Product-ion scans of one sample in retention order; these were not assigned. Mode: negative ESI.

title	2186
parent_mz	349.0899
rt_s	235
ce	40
78.9590, 28%
96.9700, 100%

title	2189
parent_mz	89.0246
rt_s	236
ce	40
55.1645, 2%
69.4778, 2%
87.0089, 3%
87.0454, 2%
89.0246, 100%

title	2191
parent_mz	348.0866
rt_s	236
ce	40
78.9590, 29%
88.0405, 1%
96.9700, 100%

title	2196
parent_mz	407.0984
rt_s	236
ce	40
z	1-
78.9590, 100%
96.9700, 24%
153.9902, 1%
189.1139, 1%
246.0278, 2%
247.0310, 3%

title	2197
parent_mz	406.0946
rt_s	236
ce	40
78.9590, 100%
96.9608, 3%
96.9700, 21%
153.9899, 1%
189.1139, 1%
246.0274, 2%
247.0311, 2%

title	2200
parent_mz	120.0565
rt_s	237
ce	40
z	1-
73.0480, 5%
74.0689, 5%
75.0753, 14%
76.0395, 7%
76.0817, 15%
91.0308, 3%
91.0590, 19%
92.0652, 5%
100.0488, 5%
120.0564, 100%

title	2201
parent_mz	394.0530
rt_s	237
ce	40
78.9590, 100%
96.9700, 21%
150.9794, 1%
241.0111, 5%
242.0152, 1%

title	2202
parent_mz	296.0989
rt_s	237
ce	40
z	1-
76.0395, 13%
108.0206, 5%
132.0677, 5%
133.0152, 13%
149.0339, 5%
149.1302, 5%
150.0416, 100%
150.1337, 5%
151.0461, 35%
296.0991, 10%

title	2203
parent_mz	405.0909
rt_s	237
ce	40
78.9590, 100%
96.9605, 10%
96.9699, 21%
147.0664, 1%
174.0583, 2%
189.1137, 4%
203.0618, 2%
219.1239, 2%
246.0273, 2%
247.0310, 2%

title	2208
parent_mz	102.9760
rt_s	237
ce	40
57.0341, 2%
59.0135, 1%
87.9254, 1%
102.9760, 100%

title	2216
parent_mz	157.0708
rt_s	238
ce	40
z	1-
95.0440, 14%
96.0473, 56%
99.0390, 6%
102.9893, 6%
110.9844, 10%
124.0415, 27%
125.0448, 100%
126.0508, 6%
130.9833, 8%
157.0709, 77%

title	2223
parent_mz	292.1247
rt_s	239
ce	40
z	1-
73.0317, 19%
80.9652, 11%
91.0509, 8%
98.0252, 12%
134.0468, 27%
139.0446, 20%
140.0476, 100%
141.0541, 13%
172.0374, 13%
292.1248, 13%

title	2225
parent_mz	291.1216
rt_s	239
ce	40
73.0317, 27%
80.9653, 11%
91.0506, 13%
119.0167, 9%
139.0445, 26%
140.0477, 100%
141.0539, 11%
172.0369, 10%
172.1173, 12%
291.1223, 10%

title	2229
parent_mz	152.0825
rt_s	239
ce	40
64.9986, 5%
73.9964, 14%
74.9997, 100%
77.0154, 10%
91.0304, 14%
91.0506, 13%
108.9887, 18%
119.0247, 24%
120.0280, 9%
152.0825, 15%

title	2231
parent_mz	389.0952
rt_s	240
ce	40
78.9590, 74%
96.9700, 100%
98.0712, 1%
133.0518, 2%
143.0633, 2%
152.9863, 2%
153.9897, 4%
246.0281, 1%
247.0310, 2%

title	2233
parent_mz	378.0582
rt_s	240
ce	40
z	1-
74.0157, 7%
76.0314, 4%
78.9590, 81%
96.9700, 100%
138.0927, 7%
139.0960, 4%
150.9797, 6%
166.0878, 5%
167.0912, 5%
193.1255, 5%

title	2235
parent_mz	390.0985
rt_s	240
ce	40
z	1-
78.9590, 79%
88.0404, 1%
96.9700, 100%
98.0712, 2%
111.0201, 1%
143.0634, 3%
152.9865, 1%
153.9898, 4%
246.0290, 1%
247.0313, 2%

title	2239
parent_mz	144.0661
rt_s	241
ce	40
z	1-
83.0503, 1%
88.0406, 100%
89.0439, 15%
99.0456, 1%
144.0662, 8%

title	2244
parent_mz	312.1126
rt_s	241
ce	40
65.9983, 6%
74.0242, 4%
76.0314, 4%
80.9651, 2%
99.0553, 2%
128.0453, 6%
129.0488, 36%
130.0520, 100%
134.0244, 14%
144.0476, 3%

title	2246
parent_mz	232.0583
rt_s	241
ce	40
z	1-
72.0089, 26%
80.9652, 15%
87.0090, 4%
125.0606, 4%
147.0448, 66%
148.0481, 31%
149.0516, 5%
164.0712, 100%
165.0745, 51%
166.0778, 8%

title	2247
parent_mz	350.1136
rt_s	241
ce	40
78.9591, 86%
95.9349, 13%
96.9428, 11%
96.9700, 100%
119.0644, 4%
141.9908, 6%
151.0986, 11%
152.1019, 19%
216.0379, 4%
350.1138, 5%

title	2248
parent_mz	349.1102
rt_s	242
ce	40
78.9591, 83%
95.9349, 11%
96.9428, 10%
96.9700, 100%
141.9908, 4%
150.0952, 3%
151.0986, 13%
152.1019, 11%
215.0347, 2%
349.1102, 4%

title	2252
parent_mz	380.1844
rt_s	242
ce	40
74.0157, 19%
76.0314, 11%
78.9591, 77%
96.9701, 100%
105.0300, 12%
138.0927, 12%
139.0961, 19%
168.0942, 15%
194.1288, 11%
195.1330, 11%

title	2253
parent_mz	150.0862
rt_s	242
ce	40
89.0439, 3%
90.0474, 29%
91.0508, 100%
119.0246, 2%
150.0864, 8%

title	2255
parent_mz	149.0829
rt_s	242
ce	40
76.0315, 2%
88.0406, 3%
89.0439, 7%
90.0474, 29%
91.0508, 100%
119.0247, 1%
149.0830, 5%

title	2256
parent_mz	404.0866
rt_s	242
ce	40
78.9591, 100%
96.9701, 19%
110.9853, 2%
151.0987, 1%
164.9954, 1%
245.0244, 1%
246.0278, 2%
247.0313, 1%

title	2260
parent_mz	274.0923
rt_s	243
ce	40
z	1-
58.0294, 4%
71.0137, 8%
89.0247, 100%
90.0280, 11%
100.0409, 8%
112.0405, 4%
142.0507, 3%
202.0717, 4%
232.0818, 4%
274.0926, 7%

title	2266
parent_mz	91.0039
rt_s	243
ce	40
54.6655, 6%
55.5504, 7%
56.5369, 6%
60.2185, 6%
69.1473, 7%
74.4699, 7%
76.0039, 7%
86.4834, 7%
89.0247, 100%

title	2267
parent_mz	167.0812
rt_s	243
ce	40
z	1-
72.0090, 61%
73.0124, 26%
104.0589, 7%
120.0533, 8%
148.0482, 100%
149.0514, 74%
150.0547, 21%
151.0583, 10%
165.0747, 33%
167.0815, 7%

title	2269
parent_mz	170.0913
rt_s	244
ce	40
73.0124, 14%
74.0157, 42%
110.0789, 6%
125.0698, 2%
126.0735, 7%
152.0615, 2%
153.0650, 6%
154.0683, 33%
155.0716, 100%
170.0917, 2%

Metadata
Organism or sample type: Caenorhabditis elegans
Fraction: 4-4.5 min
Treatment: heat shock
Method: negative mode
This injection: fractionation: fraction 4-4.5 min
Study: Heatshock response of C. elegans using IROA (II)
